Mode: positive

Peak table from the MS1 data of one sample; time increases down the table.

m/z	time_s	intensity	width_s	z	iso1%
184.108	364	2.3e5	76	-	-
203.111	364	2.2e5	18	-	-
382.133	364	2.1e5	33	-	-
157.072	364	1.5e5	25	-	-
203.180	364	9.0e4	19	-	-
156.077	364	8.5e4	16	-	-
107.065	364	6.8e4	24	-	-
541.140	364	5.6e4	15	-	-
156.124	364	5.5e4	12	-	-
114.055	364	5.0e4	19	-	-
249.119	365	1.7e5	37	-	-
229.099	365	1.1e5	21	-	-
102.083	365	8.4e4	12	-	-
352.104	365	8.1e4	39	-	-
157.079	365	5.9e4	24	-	-
147.077	365	5.5e4	78	-	-
357.146	365	5.1e4	7	-	-
558.147	367	3.6e5	34	1	26
72.044	367	3.6e5	43	-	-
572.162	367	3.5e5	34	-	-
709.231	367	3.0e5	28	-	-
204.100	367	2.3e5	18	-	-
321.140	367	2.3e5	19	-	-
334.124	367	1.8e5	25	-	-
74.060	367	1.7e5	34	-	-
156.066	367	1.2e5	27	-	-
182.190	367	1.2e5	27	-	-
576.157	367	9.7e4	30	-	-
649.210	367	8.8e4	27	-	-
394.145	367	7.9e4	33	-	-
121.063	367	6.9e4	37	-	-
101.115	367	6.0e4	78	-	-
281.079	367	6.0e4	13	-	-
590.173	368	3.2e5	34	1	26
140.045	368	2.1e5	28	-	-
540.137	368	1.9e5	36	-	-
612.155	368	1.5e5	40	-	-
213.087	368	1.0e5	52	-	-
327.103	368	9.7e4	45	-	-
180.078	368	8.0e4	21	-	-
494.100	368	7.5e4	42	-	-
260.135	368	6.8e4	19	-	-
120.031	368	6.5e4	33	-	-
93.021	368	6.4e4	68	-	-
156.021	368	5.8e4	24	-	-
140.071	368	5.5e4	61	-	-
460.074	368	5.1e4	43	-	-
261.108	368	5.0e4	33	-	-
296.131	368	4.9e4	18	-	-
214.099	368	4.7e4	10	-	-
120.071	368	4.6e4	10	-	-
161.092	370	1.0e5	45	-	-
557.149	370	7.5e4	42	-	-
307.076	370	5.9e4	34	-	-
164.067	370	5.9e4	43	-	-
509.071	370	5.7e4	22	-	-
144.138	370	4.4e4	19	-	-
691.220	370	4.3e4	13	-	-
484.146	371	3.4e5	34	1	26
142.098	371	2.7e5	25	-	-
358.197	371	1.1e5	54	-	-
104.059	371	1.0e5	42	-	-
249.072	371	9.2e4	39	-	-
275.074	371	6.9e4	51	-	-
695.215	371	6.6e4	22	-	-
481.195	371	6.4e4	36	-	-
440.139	371	6.4e4	19	-	-
342.060	371	5.9e4	18	-	-
343.063	371	5.3e4	45	-	-
306.081	371	4.9e4	12	-	-
120.062	372	1.1e5	30	-	-
103.052	372	8.0e4	36	-	-
497.128	372	7.7e4	54	-	-
708.234	372	7.5e4	25	-	-
342.104	372	7.1e4	34	-	-
439.136	372	5.2e4	12	-	-
271.074	372	5.1e4	27	-	-
192.138	372	4.4e4	7	-	-
102.057	374	3.2e5	10	-	-
115.050	374	2.0e5	30	-	-
331.153	374	1.7e5	36	-	-
221.092	374	1.5e5	67	-	-
102.059	374	1.2e5	22	-	-
223.101	374	1.0e5	27	-	-
483.149	374	9.1e4	36	-	-
336.109	374	6.7e4	30	-	-
165.087	375	1.0e5	21	-	-
102.082	375	7.1e4	36	-	-
175.090	375	5.1e4	18	-	-
810.599	375	4.5e4	10	-	-
208.154	375	4.4e4	56	-	-
120.062	377	1.1e5	16	-	-
115.123	377	7.9e4	74	-	-
587.222	378	1.5e5	34	-	-
102.059	378	1.3e5	30	-	-
438.123	378	1.0e5	36	-	-
341.155	378	6.5e4	21	-	-
214.119	378	4.6e4	20	-	-
569.211	378	4.5e4	23	-	-
413.140	378	4.4e4	24	-	-
204.087	380	2.5e5	139	-	-
412.108	380	2.5e5	52	-	-
311.108	380	1.3e5	28	-	-
128.143	380	7.5e4	31	-	-
276.090	380	5.9e4	33	-	-
297.069	380	4.5e4	45	-	-
242.158	380	4.2e4	15	-	-
114.055	380	4.2e4	44	-	-
434.092	381	1.0e5	35	-	-
531.168	381	7.8e4	24	-	-
386.074	381	7.4e4	30	-	-
383.118	381	6.9e4	31	-	-
128.071	381	6.2e4	27	-	-
376.087	381	5.9e4	36	-	-
443.060	381	4.6e4	11	-	-
498.126	383	3.3e5	63	1	19
515.079	383	1.0e5	46	-	-
286.103	383	5.2e4	21	-	-
167.045	384	4.2e4	8	-	-
152.057	387	9.6e4	18	-	-
394.097	387	5.9e4	43	-	-
319.066	389	7.2e4	48	-	-
215.139	389	4.2e4	41	-	-
90.091	391	1.4e5	29	-	-
410.073	391	8.5e4	9	-	-
240.071	391	8.2e4	48	-	-
128.034	391	7.2e4	35	-	-
350.088	391	6.9e4	84	-	-
229.155	391	5.4e4	26	-	-
163.133	391	5.3e4	56	-	-
193.134	391	4.4e4	42	-	-
146.045	392	3.1e5	18	-	-
245.027	394	1.7e5	39	-	-
180.050	394	9.4e4	18	-	-
113.107	394	9.0e4	30	-	-
423.141	394	4.6e4	26	-	-
420.150	395	6.6e4	35	-	-
102.128	397	4.9e5	26	1	7
201.051	397	6.1e4	17	-	-
127.087	397	4.8e4	32	-	-
202.082	398	2.8e5	20	-	-
232.043	398	1.6e5	45	-	-
209.077	398	1.4e5	57	-	-
150.076	398	8.9e4	26	-	-
214.032	398	8.6e4	59	-	-
305.134	398	6.3e4	42	-	-
134.081	398	6.3e4	24	-	-
173.165	398	5.6e4	12	-	-
246.108	398	4.7e4	26	-	-
311.167	400	1.8e5	20	-	-
348.161	400	1.2e5	15	-	-
230.027	400	1.1e5	45	-	-
206.048	400	1.0e5	47	-	-
511.028	400	7.9e4	36	-	-
311.037	401	7.2e4	35	-	-
304.150	403	3.5e5	20	1	14
211.012	403	1.8e5	17	-	-
236.064	403	1.6e5	18	-	-
276.119	403	1.4e5	18	-	-
400.053	403	1.3e5	53	-	-
338.134	403	6.6e4	15	-	-
198.124	403	5.4e4	20	-	-
261.000	403	5.0e4	41	-	-
378.114	403	4.4e4	26	-	-
320.108	403	4.4e4	12	-	-
195.024	403	4.3e4	36	-	-
401.049	404	5.0e5	60	1	14
190.082	404	4.1e5	20	-	-
125.035	404	3.1e5	17	-	-
290.058	404	9.7e4	38	-	-
417.023	404	6.5e4	60	-	-
166.061	404	5.8e4	18	-	-
157.170	404	5.4e4	42	-	-
267.008	406	3.7e5	45	-	-
455.058	406	2.0e5	48	-	-
423.031	406	1.4e5	51	-	-
367.084	406	1.0e5	12	-	-
162.998	406	9.5e4	45	-	-
322.106	406	6.8e4	18	-	-
217.118	406	5.6e4	41	-	-
163.071	407	1.3e5	17	-	-
282.982	407	5.9e4	41	-	-
250.051	407	5.6e4	51	-	-
296.148	409	2.5e5	14	-	-
290.134	409	2.1e5	14	-	-
249.108	409	1.9e5	30	-	-
349.104	409	1.5e5	20	-	-
347.108	409	1.2e5	44	1	32
218.114	409	8.7e4	21	-	-
329.095	409	6.0e4	33	-	-
234.077	410	2.1e5	157	-	-
281.098	410	6.8e4	36	-	-
263.104	410	4.7e4	15	-	-
287.127	410	4.6e4	18	-	-
466.119	412	3.2e5	20	1	20
103.039	412	1.3e5	21	-	-
244.079	412	1.0e5	23	-	-
496.147	412	5.2e4	18	-	-
189.985	412	4.6e4	47	-	-
534.187	413	8.9e4	12	-	-
222.116	413	7.9e4	23	-	-
332.134	413	5.0e4	21	-	-
337.104	413	4.7e4	17	-	-
271.127	413	4.4e4	9	-	-
72.081	415	3.8e5	18	-	-
527.200	415	2.7e5	23	1	19
293.098	415	2.3e5	17	-	-
194.118	415	1.6e5	53	-	-
176.139	415	1.3e5	45	-	-
339.151	415	1.2e5	24	-	-
232.093	415	1.1e5	24	-	-
177.088	415	6.4e4	20	-	-
454.061	415	6.0e4	36	-	-
470.152	415	5.1e4	15	-	-
288.203	415	4.9e4	21	-	-
393.161	415	4.8e4	12	-	-
123.097	416	1.3e5	20	-	-
413.141	416	8.1e4	14	-	-
196.022	416	7.3e4	14	-	-
224.039	416	6.4e4	23	-	-
528.174	416	6.3e4	15	-	-
428.139	416	5.8e4	23	-	-
184.145	416	5.7e4	15	-	-
168.077	416	5.5e4	15	-	-
132.095	416	5.3e4	15	-	-
461.358	418	1.1e5	99	-	-
157.134	418	4.9e4	20	-	-
164.092	418	4.3e4	29	-	-
404.118	419	1.6e5	14	-	-
161.165	419	1.4e5	26	-	-
283.053	419	6.8e4	50	-	-
255.008	419	5.9e4	20	-	-
146.165	421	3.0e5	20	-	-
294.132	421	2.0e5	25	-	-
167.049	421	1.5e5	30	-	-
509.189	421	1.2e5	21	1	34
295.116	421	8.0e4	14	-	-
471.031	421	7.3e4	39	-	-
198.087	421	7.2e4	11	-	-
129.139	421	6.6e4	21	-	-
457.303	421	4.9e4	36	-	-
219.098	422	3.5e5	12	-	-
289.103	422	3.4e5	22	1	11
270.148	422	2.9e5	32	-	-
367.094	422	1.2e5	54	-	-
209.003	422	1.1e5	15	-	-
162.009	422	9.8e4	53	-	-
526.204	422	7.0e4	21	-	-
179.035	422	6.0e4	18	-	-
190.050	422	6.0e4	65	-	-
309.041	422	5.7e4	29	-	-
496.177	422	5.2e4	14	-	-
241.079	422	4.7e4	8	-	-
332.156	422	4.3e4	12	-	-
181.029	424	2.6e5	32	-	-
331.063	424	1.6e5	14	-	-
124.024	424	1.5e5	29	-	-
116.063	424	1.4e5	19	-	-
334.161	424	1.2e5	13	-	-
122.080	424	9.5e4	11	-	-
140.002	424	8.6e4	32	-	-
333.172	424	7.6e4	19	-	-
219.019	424	6.9e4	18	-	-
101.107	424	6.0e4	29	-	-
160.133	424	5.5e4	27	-	-
228.232	424	4.7e4	68	-	-
206.077	425	3.3e5	27	-	-
500.066	425	8.4e4	13	-	-
174.998	425	7.5e4	112	-	-
228.086	425	7.0e4	18	-	-
130.123	425	6.9e4	14	-	-
170.081	425	6.5e4	18	-	-
159.186	425	6.0e4	60	-	-
253.129	425	5.2e4	15	-	-
116.055	425	4.4e4	15	-	-
168.069	427	3.9e5	114	-	-
501.063	427	3.9e5	15	1	16
226.122	427	3.6e5	21	-	-
327.158	427	3.1e5	21	1	17
116.103	427	2.9e5	18	-	-
201.039	427	2.8e5	18	-	-
495.174	427	2.4e5	23	-	-
173.201	427	2.0e5	75	-	-
517.038	427	1.6e5	10	-	-
199.001	427	1.4e5	27	-	-
166.051	427	1.4e5	24	-	-
158.092	427	1.3e5	16	-	-
222.055	427	1.3e5	21	-	-
555.195	427	1.1e5	10	-	-
231.134	427	7.3e4	13	-	-
177.160	427	7.0e4	39	-	-
493.134	427	6.9e4	13	-	-
183.062	427	6.5e4	30	-	-
494.178	427	6.3e4	21	-	-
319.124	427	6.1e4	15	-	-
239.087	427	5.7e4	8	-	-
289.146	427	5.5e4	21	-	-
208.075	427	5.3e4	21	-	-
483.053	427	5.2e4	10	-	-
200.997	427	4.9e4	24	-	-
291.071	427	4.4e4	12	-	-
594.145	428	3.7e5	12	1	24
283.132	428	2.9e5	21	-	-
424.144	428	2.4e5	16	-	-
573.205	428	2.3e5	10	-	-
500.144	428	1.2e5	10	-	-
593.147	428	1.0e5	13	-	-
242.113	428	8.7e4	12	-	-
609.193	428	7.6e4	9	-	-
238.128	428	7.4e4	7	-	-
420.094	428	7.2e4	10	-	-
538.121	428	5.8e4	10	-	-
507.150	428	5.5e4	11	-	-
382.148	428	4.9e4	16	-	-
455.118	430	5.0e5	13	-	-
494.131	430	4.7e5	10	1	15
395.097	430	4.2e5	16	-	-
461.070	430	3.9e5	15	1	16
117.068	430	3.1e5	12	-	-
526.158	430	3.0e5	19	1	19
558.147	430	2.5e5	12	-	-
130.050	430	2.5e5	12	-	-
478.084	430	2.4e5	13	-	-
576.157	430	2.3e5	16	-	-
465.152	430	2.2e5	7	-	-
560.166	430	2.2e5	10	-	-
553.154	430	2.2e5	9	-	-
245.076	430	2.2e5	12	-	-
437.108	430	2.1e5	10	-	-
536.142	430	2.0e5	9	-	-
508.147	430	1.9e5	19	-	-
571.182	430	1.8e5	7	-	-
373.171	430	1.4e5	7	-	-
578.177	430	1.3e5	12	-	-
686.228	430	1.2e5	7	-	-
426.104	430	1.2e5	13	-	-
350.088	430	1.2e5	10	-	-
495.055	430	1.2e5	16	-	-
258.108	430	1.1e5	9	-	-
510.161	430	1.1e5	12	-	-
473.142	430	9.4e4	12	-	-
360.072	430	9.0e4	13	-	-
478.099	430	8.9e4	13	-	-
172.061	430	8.4e4	13	-	-
460.088	430	8.3e4	12	-	-
393.290	430	7.2e4	144	-	-
491.153	430	7.2e4	9	-	-
669.215	430	7.2e4	7	-	-
310.076	430	7.2e4	15	-	-
477.045	430	7.1e4	15	-	-
319.095	430	7.0e4	16	-	-
484.147	430	7.0e4	7	-	-
598.140	430	6.7e4	35	-	-
495.115	430	6.7e4	12	-	-
455.132	430	6.6e4	9	-	-
437.121	430	6.4e4	6	-	-
405.082	430	6.2e4	18	-	-
175.090	430	5.1e4	45	-	-
139.050	431	4.7e5	10	-	-
190.107	431	3.6e5	12	-	-
376.134	431	2.9e5	18	-	-
418.076	431	2.8e5	24	1	18
378.083	431	2.6e5	16	-	-
261.144	431	2.4e5	15	-	-
691.220	431	2.3e5	9	-	-
304.150	431	2.2e5	10	-	-
157.097	431	2.1e5	19	-	-
693.239	431	1.8e5	10	-	-
493.149	431	1.8e5	9	1	47
440.139	431	1.6e5	9	-	-
515.153	431	1.5e5	13	-	-
127.050	431	1.5e5	13	-	-
655.199	431	1.4e5	6	-	-
307.077	431	1.3e5	13	-	-
460.073	431	1.1e5	15	-	-
497.142	431	1.1e5	15	-	-
470.153	431	1.1e5	7	-	-
282.083	431	1.1e5	9	-	-
282.061	431	1.0e5	9	-	-
358.124	431	9.4e4	15	-	-
406.078	431	9.0e4	55	-	-
332.078	431	8.6e4	12	-	-
570.183	431	8.5e4	9	-	-
524.141	431	7.9e4	9	-	-
446.071	431	7.7e4	6	-	-
542.155	431	7.6e4	7	-	-
525.161	431	7.5e4	16	-	-
517.171	431	7.5e4	10	-	-
502.159	431	7.4e4	13	-	-
477.102	431	6.9e4	10	-	-
600.159	431	6.9e4	12	-	-
207.062	431	6.5e4	10	-	-
514.159	431	6.0e4	19	-	-
370.115	431	5.8e4	13	-	-
342.103	431	5.8e4	9	-	-
532.172	431	5.3e4	16	-	-
499.161	431	4.3e4	9	-	-
510.126	431	4.2e4	7	-	-
511.158	433	3.9e5	12	1	20
187.108	433	2.8e5	10	-	-
